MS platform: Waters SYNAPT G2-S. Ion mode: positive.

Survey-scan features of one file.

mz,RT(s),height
237.023,230,5.3e2
148.974,230,5.2e2
229.006,230,4.7e2
263.041,230,4.5e2
261.066,231,2.4e3
275.109,231,8.3e2
244.981,231,7.4e2
241.021,231,7.1e2
110.013,231,5.7e2
291.046,231,5.5e2
245.269,231,4.8e2
305.125,231,4.6e2
303.103,231,4.4e2
276.046,231,4.1e2
158.974,232,5.5e2
245.167,232,5.1e2
229.977,232,5.0e2
263.058,232,4.7e2
201.074,233,1.6e3
320.141,233,8.1e2
187.028,233,5.8e2
252.004,233,5.1e2
260.961,233,4.8e2
327.015,233,4.4e2
189.043,233,4.3e2
393.171,234,1.3e3
164.987,234,8.2e2
260.953,234,5.7e2
164.978,234,5.5e2
226.016,234,4.6e2
255.011,234,4.0e2
194.118,235,8.9e2
385.065,235,7.2e2
288.984,235,6.9e2
133.008,235,6.0e2
176.980,235,4.9e2
169.966,235,4.4e2
343.061,236,1.1e3
131.036,236,1.0e3
321.024,236,6.6e2
